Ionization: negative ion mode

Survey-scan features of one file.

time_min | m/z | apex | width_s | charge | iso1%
7.70 | 362.871 | 4.1e0 | 8 | - | -
7.72 | 190.888 | 1.3e1 | 7 | - | -
7.72 | 562.692 | 3.0e0 | 8 | - | -
7.74 | 187.895 | 1.0e1 | 9 | - | -
7.74 | 238.864 | 5.1e0 | 14 | - | -
7.75 | 305.788 | 1.4e1 | 15 | - | -
7.75 | 240.871 | 1.0e1 | 9 | - | -
7.75 | 324.751 | 5.1e0 | 8 | - | -
7.77 | 218.830 | 1.0e1 | 15 | - | -
7.77 | 259.822 | 8.3e0 | 8 | - | -
7.77 | 450.734 | 5.9e0 | 10 | - | -
7.79 | 300.790 | 8.1e0 | 9 | - | -
7.79 | 418.780 | 7.3e0 | 8 | - | -
7.84 | 340.863 | 1.1e1 | 8 | - | -
7.84 | 188.887 | 1.0e1 | 5 | - | -
7.84 | 184.886 | 6.6e0 | 10 | - | -
7.84 | 318.770 | 5.1e0 | 11 | - | -
7.86 | 261.823 | 9.1e0 | 5 | - | -
7.86 | 770.570 | 4.1e0 | 9 | - | -
7.87 | 410.762 | 8.1e0 | 5 | - | -
7.89 | 148.902 | 1.7e1 | 21 | - | -
7.91 | 480.702 | 6.1e0 | 9 | - | -
7.92 | 112.985 | 9.1e0 | 11 | - | -
7.92 | 175.882 | 7.1e0 | 10 | - | -
7.92 | 192.893 | 6.5e0 | 10 | - | -
7.94 | 494.732 | 8.1e0 | 7 | - | -
7.94 | 114.937 | 5.1e0 | 8 | - | -
7.96 | 304.787 | 1.5e1 | 10 | - | -
7.96 | 189.891 | 6.1e0 | 6 | - | -
7.96 | 476.696 | 5.1e0 | 9 | - | -
7.98 | 316.875 | 8.1e0 | 7 | - | -
7.98 | 391.798 | 3.0e0 | 5 | - | -
7.99 | 344.863 | 1.4e1 | 7 | - | -
7.99 | 301.785 | 8.1e0 | 8 | - | -
7.99 | 237.873 | 6.1e0 | 10 | - | -
8.03 | 187.891 | 1.4e1 | 17 | - | -
8.03 | 176.864 | 9.1e0 | 8 | - | -
8.04 | 163.888 | 5.1e0 | 12 | - | -
8.04 | 656.529 | 3.0e0 | 7 | - | -
8.06 | 188.888 | 7.1e0 | 6 | - | -
8.08 | 190.890 | 1.6e1 | 19 | - | -
8.08 | 248.942 | 1.4e1 | 5 | - | -
8.08 | 112.983 | 8.4e0 | 6 | - | -
8.13 | 186.884 | 7.1e0 | 7 | - | -
8.15 | 148.898 | 1.8e1 | 10 | - | -
8.15 | 299.800 | 6.1e0 | 13 | - | -
8.15 | 238.872 | 5.1e0 | 9 | - | -
8.16 | 103.919 | 6.1e0 | 11 | - | -
8.18 | 154.946 | 5.1e0 | 8 | - | -
8.20 | 112.987 | 6.1e0 | 13 | - | -
8.21 | 322.765 | 1.1e1 | 7 | - | -
8.23 | 429.813 | 9.1e0 | 6 | - | -
8.25 | 214.831 | 7.1e0 | 12 | - | -
8.25 | 531.700 | 6.1e0 | 6 | - | -
8.26 | 305.792 | 1.3e1 | 9 | - | -
8.26 | 340.854 | 9.2e0 | 10 | - | -
8.28 | 246.940 | 1.4e1 | 18 | - | -
8.32 | 301.783 | 1.2e1 | 15 | - | -
8.32 | 187.938 | 4.1e0 | 8 | - | -
8.33 | 261.824 | 1.1e1 | 5 | - | -
8.33 | 176.862 | 9.1e0 | 12 | - | -
8.35 | 248.940 | 1.5e1 | 15 | - | -
8.37 | 190.886 | 1.6e1 | 14 | - | -
8.37 | 260.816 | 8.1e0 | 10 | - | -
8.38 | 117.927 | 1.7e1 | 29 | - | -
8.38 | 258.821 | 1.0e1 | 9 | - | -
8.40 | 529.714 | 6.1e0 | 8 | - | -
8.42 | 100.934 | 1.5e1 | 10 | - | -
8.42 | 103.922 | 9.1e0 | 16 | - | -
8.42 | 217.831 | 8.1e0 | 10 | - | -
8.43 | 187.887 | 1.5e1 | 7 | - | -
8.45 | 223.031 | 8.1e0 | 8 | - | -
8.45 | 104.930 | 6.1e0 | 15 | - | -
8.49 | 145.900 | 1.7e1 | 20 | - | -
8.49 | 184.891 | 7.7e0 | 6 | - | -
8.49 | 192.927 | 6.1e0 | 9 | - | -
8.50 | 188.887 | 1.1e1 | 17 | - | -
8.50 | 137.012 | 9.7e0 | 10 | - | -
8.52 | 429.799 | 1.1e1 | 19 | - | -
8.52 | 308.784 | 1.1e1 | 5 | - | -
8.52 | 114.936 | 5.1e0 | 7 | - | -
8.54 | 250.945 | 1.5e1 | 7 | - | -
8.55 | 129.935 | 6.1e0 | 14 | - | -
8.55 | 104.932 | 5.1e0 | 14 | - | -
8.57 | 174.868 | 1.4e1 | 6 | - | -
8.57 | 146.942 | 9.1e0 | 8 | - | -
8.57 | 102.934 | 8.3e0 | 17 | - | -
8.59 | 340.096 | 1.0e1 | 6 | - | -
8.60 | 216.832 | 5.1e0 | 15 | - | -
8.62 | 316.865 | 1.1e1 | 7 | - | -
8.62 | 220.829 | 1.0e1 | 12 | - | -
8.62 | 300.794 | 8.4e0 | 11 | - | -
8.64 | 201.144 | 8.8e0 | 5 | - | -
8.67 | 186.938 | 4.1e0 | 11 | - | -
8.67 | 118.928 | 4.1e0 | 7 | - | -
8.67 | 390.797 | 4.1e0 | 9 | - | -
8.69 | 218.827 | 1.1e1 | 5 | - | -
8.72 | 146.936 | 1.5e1 | 10 | - | -
8.74 | 250.947 | 1.1e1 | 11 | - | -
8.76 | 188.890 | 9.1e0 | 7 | - | -
8.77 | 190.885 | 1.3e1 | 6 | - | -
8.77 | 104.927 | 8.1e0 | 11 | - | -
8.77 | 256.813 | 7.7e0 | 9 | - | -
8.79 | 342.858 | 1.2e1 | 9 | - | -
8.79 | 322.755 | 8.1e0 | 7 | - | -
8.79 | 303.788 | 8.1e0 | 11 | - | -
8.81 | 455.717 | 4.4e0 | 9 | - | -
8.81 | 459.789 | 4.1e0 | 7 | - | -
8.83 | 102.949 | 1.2e1 | 34 | - | -
8.83 | 246.933 | 1.2e1 | 14 | - | -
8.84 | 628.652 | 5.1e0 | 10 | - | -
8.86 | 189.897 | 7.1e0 | 5 | - | -
8.86 | 305.857 | 6.9e0 | 9 | - | -
8.86 | 184.896 | 6.8e0 | 8 | - | -
8.88 | 142.895 | 1.4e1 | 10 | - | -
8.88 | 187.889 | 1.3e1 | 23 | - | -
8.88 | 145.899 | 1.3e1 | 15 | - | -
8.88 | 429.789 | 9.0e0 | 14 | - | -
8.89 | 142.899 | 1.4e1 | 24 | - | -
8.89 | 248.942 | 1.1e1 | 32 | - | -
8.89 | 129.933 | 9.1e0 | 9 | - | -
8.94 | 250.942 | 1.7e1 | 13 | - | -
8.94 | 306.784 | 1.5e1 | 7 | - | -
8.94 | 302.780 | 1.0e1 | 7 | - | -
8.96 | 176.862 | 9.1e0 | 8 | - | -
8.96 | 103.920 | 6.1e0 | 18 | - | -
9.01 | 142.900 | 1.7e1 | 4 | - | -
9.01 | 246.939 | 1.4e1 | 23 | - | -
9.03 | 146.936 | 1.1e1 | 11 | - | -
9.05 | 447.136 | 1.4e1 | 12 | - | -
9.05 | 626.989 | 1.3e1 | 8 | - | -
9.05 | 676.957 | 1.0e1 | 5 | - | -
9.05 | 114.934 | 5.1e0 | 19 | - | -
9.05 | 238.868 | 5.1e0 | 10 | - | -
9.06 | 525.059 | 1.4e1 | 4 | - | -
9.06 | 148.902 | 1.3e1 | 9 | - | -
9.08 | 556.030 | 7.1e0 | 10 | - | -
9.10 | 174.865 | 1.4e1 | 13 | - | -
9.10 | 218.824 | 7.1e0 | 8 | - | -
9.11 | 673.998 | 9.7e0 | 7 | - | -
9.13 | 503.696 | 6.1e0 | 3 | - | -
9.15 | 118.935 | 6.2e0 | 12 | - | -
9.17 | 102.931 | 8.1e0 | 12 | - | -
9.17 | 175.871 | 5.1e0 | 11 | - | -
9.18 | 187.940 | 5.1e0 | 12 | - | -
9.20 | 176.851 | 5.1e0 | 7 | - | -
9.22 | 340.848 | 9.1e0 | 10 | - | -
9.22 | 183.008 | 7.3e0 | 8 | - | -
9.25 | 145.897 | 1.2e1 | 14 | - | -
9.25 | 429.797 | 1.0e1 | 10 | - | -
9.27 | 368.979 | 1.4e1 | 17 | - | -
9.27 | 118.925 | 4.1e0 | 5 | - | -
9.28 | 190.887 | 1.4e1 | 34 | - | -
9.28 | 420.793 | 5.1e0 | 9 | - | -
9.28 | 402.813 | 4.1e0 | 9 | - | -
9.30 | 117.924 | 1.2e1 | 11 | - | -
9.30 | 128.931 | 3.0e0 | 10 | - | -
9.32 | 313.247 | 4.1e0 | 11 | - | -
9.34 | 117.929 | 1.6e1 | 24 | - | -
9.34 | 219.828 | 8.1e0 | 8 | - | -
9.34 | 304.790 | 7.7e0 | 8 | - | -
9.34 | 243.817 | 7.1e0 | 7 | - | -
9.34 | 129.935 | 6.1e0 | 7 | - | -
9.35 | 194.917 | 6.1e0 | 8 | - | -
9.35 | 145.932 | 5.1e0 | 8 | - | -
9.37 | 176.854 | 1.0e1 | 9 | - | -
9.37 | 183.014 | 5.1e0 | 6 | - | -
9.40 | 140.900 | 1.5e1 | 9 | - | -
9.40 | 302.780 | 1.0e1 | 8 | - | -
9.40 | 218.830 | 6.1e0 | 11 | - | -
9.40 | 365.744 | 3.0e0 | 11 | - | -
9.42 | 112.984 | 1.2e1 | 12 | - | -
9.44 | 136.893 | 6.1e0 | 10 | - | -
9.44 | 114.936 | 5.1e0 | 8 | - | -
9.45 | 145.900 | 1.4e1 | 13 | - | -
9.45 | 246.937 | 7.7e0 | 6 | - | -
9.45 | 496.714 | 6.1e0 | 9 | - | -
9.47 | 260.829 | 8.1e0 | 8 | - | -
9.51 | 270.864 | 1.3e1 | 6 | - | -
9.51 | 260.822 | 1.0e1 | 14 | - | -
9.52 | 250.943 | 1.2e1 | 17 | - | -
9.54 | 174.868 | 1.5e1 | 7 | - | -
9.54 | 308.776 | 1.1e1 | 16 | - | -
9.57 | 188.888 | 7.1e0 | 7 | - | -
9.59 | 340.855 | 1.1e1 | 11 | - | -
9.59 | 302.788 | 8.1e0 | 10 | - | -
9.59 | 192.929 | 5.1e0 | 11 | - | -
9.59 | 127.928 | 4.1e0 | 24 | - | -
9.64 | 118.931 | 6.1e0 | 6 | - | -
9.68 | 259.817 | 1.1e1 | 10 | - | -
9.68 | 248.939 | 1.0e1 | 10 | - | -
9.68 | 237.876 | 7.1e0 | 10 | - | -
9.69 | 145.899 | 1.4e1 | 31 | - | -
9.69 | 229.176 | 8.1e0 | 10 | - | -
9.69 | 457.791 | 6.2e0 | 8 | - | -
9.71 | 125.929 | 3.0e0 | 4 | - | -
9.73 | 344.864 | 1.7e1 | 15 | - | -
9.74 | 174.866 | 1.5e1 | 16 | - | -
9.76 | 457.799 | 5.1e0 | 7 | - | -
9.79 | 368.975 | 1.1e1 | 7 | - | -
9.79 | 190.930 | 6.1e0 | 8 | - | -
9.81 | 187.944 | 4.1e0 | 7 | - | -
9.83 | 305.786 | 1.6e1 | 6 | - | -
9.83 | 340.862 | 1.1e1 | 11 | - | -
9.83 | 102.933 | 1.1e1 | 10 | - | -
9.85 | 248.943 | 1.4e1 | 6 | - | -
9.85 | 112.983 | 9.1e0 | 7 | - | -
9.85 | 114.935 | 8.9e0 | 8 | - | -
9.85 | 418.777 | 6.1e0 | 6 | - | -
9.86 | 260.826 | 1.3e1 | 14 | - | -
9.86 | 240.870 | 6.1e0 | 8 | - | -
9.86 | 412.760 | 3.0e0 | 14 | - | -
9.88 | 344.868 | 1.7e1 | 11 | - | -
9.88 | 247.941 | 5.1e0 | 9 | - | -
9.90 | 176.862 | 1.4e1 | 15 | - | -
9.90 | 243.824 | 4.1e0 | 10 | - | -
9.93 | 258.823 | 6.1e0 | 10 | - | -
9.95 | 143.897 | 1.7e1 | 9 | - | -
9.95 | 248.939 | 1.2e1 | 9 | - | -
9.95 | 142.898 | 1.0e1 | 13 | - | -
9.95 | 322.760 | 9.3e0 | 13 | - | -
9.95 | 259.825 | 8.1e0 | 5 | - | -
9.95 | 316.871 | 8.1e0 | 8 | - | -
9.95 | 154.952 | 5.0e0 | 8 | - | -
10.00 | 246.939 | 9.1e0 | 10 | - | -
10.00 | 250.943 | 7.1e0 | 9 | - | -
10.02 | 229.181 | 9.1e0 | 7 | - | -
10.07 | 190.888 | 1.4e1 | 24 | - | -
10.07 | 186.890 | 7.1e0 | 18 | - | -
10.08 | 270.861 | 1.4e1 | 9 | - | -
10.08 | 112.986 | 1.1e1 | 30 | - | -
10.12 | 457.779 | 6.1e0 | 6 | - | -
10.12 | 103.921 | 5.1e0 | 9 | - | -
10.17 | 306.786 | 1.0e1 | 3 | - | -
10.17 | 390.807 | 4.1e0 | 11 | - | -
10.17 | 787.486 | 3.0e0 | 6 | - | -
10.19 | 148.904 | 1.3e1 | 11 | - | -
10.20 | 118.929 | 1.2e1 | 10 | - | -
10.20 | 144.924 | 1.1e1 | 18 | - | -
10.20 | 102.933 | 9.9e0 | 9 | - | -
10.20 | 259.819 | 7.1e0 | 9 | - | -
10.20 | 243.816 | 6.1e0 | 11 | - | -
10.22 | 220.828 | 8.7e0 | 8 | - | -
10.24 | 189.886 | 7.1e0 | 5 | - | -
10.25 | 114.933 | 9.1e0 | 21 | - | -
10.25 | 176.889 | 9.1e0 | 10 | - | -
10.25 | 184.891 | 6.0e0 | 7 | - | -
10.27 | 144.896 | 1.6e1 | 8 | - | -
10.27 | 344.856 | 1.4e1 | 12 | - | -
10.27 | 136.892 | 5.1e0 | 5 | - | -
10.29 | 101.932 | 5.1e0 | 6 | - | -
10.29 | 545.698 | 4.1e0 | 6 | - | -
10.30 | 148.907 | 1.4e1 | 7 | - | -
10.30 | 307.786 | 6.1e0 | 7 | - | -
10.30 | 154.947 | 4.1e0 | 10 | - | -
10.34 | 129.935 | 4.1e0 | 7 | - | -
10.34 | 104.929 | 3.1e0 | 10 | - | -
10.34 | 636.607 | 3.0e0 | 9 | - | -
10.37 | 260.822 | 1.3e1 | 12 | - | -
10.37 | 182.989 | 5.1e0 | 12 | - | -
10.39 | 368.968 | 4.1e0 | 8 | - | -
10.41 | 187.888 | 1.0e1 | 18 | - | -
10.41 | 145.902 | 9.3e0 | 7 | - | -
10.41 | 103.918 | 5.1e0 | 22 | - | -
10.42 | 249.153 | 1.4e1 | 13 | - | -
10.42 | 190.882 | 1.4e1 | 8 | - | -
10.42 | 220.829 | 6.1e0 | 8 | - | -
10.47 | 112.983 | 1.3e1 | 6 | - | -
10.47 | 186.885 | 5.1e0 | 7 | - | -
10.47 | 165.897 | 3.0e0 | 9 | - | -
10.49 | 302.790 | 7.1e0 | 11 | - | -
10.53 | 145.898 | 1.3e1 | 11 | - | -
10.53 | 262.818 | 9.1e0 | 12 | - | -
10.53 | 259.817 | 5.8e0 | 10 | - | -
10.54 | 112.987 | 1.6e1 | 5 | - | -
10.54 | 243.204 | 5.1e0 | 7 | - | -
10.59 | 174.866 | 1.6e1 | 17 | - | -
10.61 | 125.928 | 1.1e1 | 7 | - | -
10.63 | 137.012 | 1.2e1 | 13 | - | -
10.63 | 261.824 | 6.0e0 | 7 | - | -
10.64 | 118.928 | 9.1e0 | 9 | - | -
10.64 | 249.143 | 5.1e0 | 9 | - | -
10.66 | 137.007 | 1.6e1 | 21 | - | -
10.66 | 302.793 | 1.0e1 | 13 | - | -
10.68 | 218.830 | 8.0e0 | 8 | - | -
10.68 | 240.873 | 6.7e0 | 9 | - | -
10.68 | 221.840 | 3.0e0 | 7 | - | -
10.70 | 134.895 | 4.1e0 | 20 | - | -
10.71 | 146.936 | 9.0e0 | 8 | - | -
10.73 | 265.155 | 1.1e1 | 8 | - | -
10.73 | 243.198 | 8.1e0 | 8 | - | -
10.75 | 188.887 | 9.1e0 | 6 | - | -
10.81 | 192.928 | 6.1e0 | 20 | - | -
10.83 | 344.865 | 1.5e1 | 12 | - | -
10.83 | 112.984 | 1.2e1 | 13 | - | -
10.90 | 142.896 | 1.1e1 | 7 | - | -
10.90 | 146.942 | 9.8e0 | 10 | - | -
10.90 | 134.895 | 4.1e0 | 20 | - | -
10.92 | 485.283 | 1.3e1 | 6 | - | -
10.92 | 148.908 | 1.1e1 | 8 | - | -
10.93 | 176.858 | 1.1e1 | 9 | - | -
10.93 | 258.817 | 7.1e0 | 8 | - | -
10.95 | 304.790 | 9.8e0 | 7 | - | -
10.95 | 265.151 | 8.1e0 | 7 | - | -
10.98 | 174.863 | 1.4e1 | 16 | - | -
10.98 | 114.934 | 1.0e1 | 19 | - | -
11.00 | 140.899 | 1.6e1 | 28 | - | -
11.00 | 148.903 | 1.5e1 | 17 | - | -
11.00 | 342.845 | 1.0e1 | 6 | - | -
11.04 | 143.895 | 1.1e1 | 7 | - | -
11.04 | 246.938 | 6.1e0 | 5 | - | -
11.04 | 101.936 | 5.1e0 | 8 | - | -
11.05 | 190.890 | 1.2e1 | 26 | - | -
11.05 | 276.793 | 3.0e0 | 10 | - | -
11.10 | 174.867 | 1.1e1 | 9 | - | -
11.10 | 186.890 | 3.0e0 | 11 | - | -
11.12 | 144.896 | 1.8e1 | 9 | - | -
11.12 | 143.904 | 1.6e1 | 8 | - | -
11.14 | 142.896 | 9.1e0 | 9 | - | -
11.14 | 101.940 | 4.1e0 | 10 | - | -
11.16 | 136.891 | 4.1e0 | 14 | - | -
11.19 | 129.929 | 5.1e0 | 8 | - | -
11.21 | 184.890 | 7.0e0 | 9 | - | -
11.22 | 117.930 | 1.6e1 | 18 | - | -
11.22 | 316.870 | 7.6e0 | 8 | - | -
11.22 | 264.825 | 7.1e0 | 16 | - | -
11.22 | 339.209 | 7.1e0 | 7 | - | -
11.24 | 277.146 | 1.3e1 | 12 | - | -
11.26 | 220.832 | 9.1e0 | 10 | - | -
11.26 | 246.933 | 5.7e0 | 14 | - | -
11.26 | 368.983 | 4.7e0 | 10 | - | -
11.31 | 102.948 | 9.1e0 | 10 | - | -
11.33 | 174.866 | 1.1e1 | 9 | - | -
11.34 | 192.937 | 4.1e0 | 7 | - | -
11.36 | 340.860 | 1.7e1 | 17 | - | -
11.38 | 142.895 | 7.1e0 | 10 | - | -
11.39 | 297.244 | 3.0e0 | 7 | - | -
11.43 | 145.903 | 1.0e1 | 8 | - | -
11.43 | 429.793 | 1.0e1 | 3 | - | -
11.43 | 114.936 | 8.1e0 | 5 | - | -
11.43 | 262.823 | 8.1e0 | 7 | - | -
11.43 | 125.929 | 7.1e0 | 12 | - | -
11.43 | 101.930 | 4.4e0 | 10 | - | -
11.46 | 118.928 | 6.6e0 | 8 | - | -
11.48 | 265.145 | 1.7e1 | 6 | - | -
11.48 | 118.923 | 6.1e0 | 12 | - | -
11.51 | 270.869 | 1.0e1 | 13 | - | -
11.53 | 189.850 | 4.1e0 | 7 | - | -
11.55 | 146.932 | 1.1e1 | 9 | - | -
11.55 | 190.930 | 4.1e0 | 6 | - | -
11.56 | 485.279 | 1.5e1 | 10 | - | -
11.58 | 342.851 | 1.2e1 | 13 | - | -
11.60 | 490.769 | 1.0e1 | 3 | - | -
11.60 | 142.895 | 7.1e0 | 12 | - | -
11.60 | 319.751 | 3.0e0 | 7 | - | -
11.63 | 143.896 | 1.4e1 | 27 | - | -
11.63 | 305.787 | 4.1e0 | 9 | - | -
11.65 | 261.818 | 6.1e0 | 8 | - | -
11.67 | 248.940 | 6.1e0 | 7 | - | -
11.68 | 144.925 | 1.1e1 | 9 | - | -
11.68 | 427.820 | 3.0e0 | 12 | - | -
11.72 | 158.891 | 1.8e1 | 10 | - | -
11.72 | 189.855 | 6.1e0 | 12 | - | -
11.72 | 125.932 | 5.9e0 | 7 | - | -
11.73 | 485.293 | 1.7e1 | 6 | - | -
11.73 | 176.861 | 8.1e0 | 10 | - | -
11.73 | 505.258 | 7.1e0 | 12 | - | -
11.75 | 164.894 | 1.5e1 | 7 | - | -
11.75 | 104.929 | 5.1e0 | 11 | - | -
11.82 | 140.898 | 1.5e1 | 16 | - | -
11.82 | 112.984 | 1.3e1 | 9 | - | -
11.84 | 337.198 | 1.2e1 | 6 | - | -
11.84 | 486.273 | 7.1e0 | 7 | - | -
11.85 | 485.285 | 1.4e1 | 9 | - | -
11.87 | 101.927 | 5.1e0 | 11 | - | -
11.89 | 145.898 | 1.0e1 | 21 | - | -
11.92 | 143.898 | 1.4e1 | 11 | - | -
11.95 | 187.943 | 7.1e0 | 10 | - | -
11.95 | 113.928 | 4.1e0 | 7 | - | -
11.95 | 190.925 | 4.1e0 | 7 | - | -
11.97 | 340.853 | 1.0e1 | 7 | - | -
11.97 | 183.017 | 5.1e0 | 14 | - | -
12.01 | 270.862 | 8.1e0 | 7 | - | -
12.02 | 102.932 | 9.1e0 | 27 | - | -
12.04 | 134.892 | 8.1e0 | 9 | - | -
12.07 | 265.143 | 9.1e0 | 9 | - | -
12.09 | 214.832 | 5.1e0 | 6 | - | -
12.11 | 340.863 | 1.2e1 | 18 | - | -
12.11 | 143.902 | 1.1e1 | 17 | - | -
12.12 | 344.848 | 1.3e1 | 9 | - | -
12.12 | 114.935 | 7.1e0 | 17 | - | -
12.14 | 418.791 | 8.1e0 | 11 | - | -
12.16 | 102.937 | 1.2e1 | 11 | - | -
12.16 | 178.859 | 3.4e0 | 17 | - | -
12.19 | 118.931 | 1.1e1 | 16 | - | -
12.19 | 218.828 | 5.1e0 | 6 | - | -
12.21 | 158.893 | 1.7e1 | 46 | - | -
12.23 | 156.894 | 1.7e1 | 7 | - | -
12.24 | 174.865 | 1.7e1 | 8 | - | -
12.24 | 220.834 | 5.1e0 | 7 | - | -
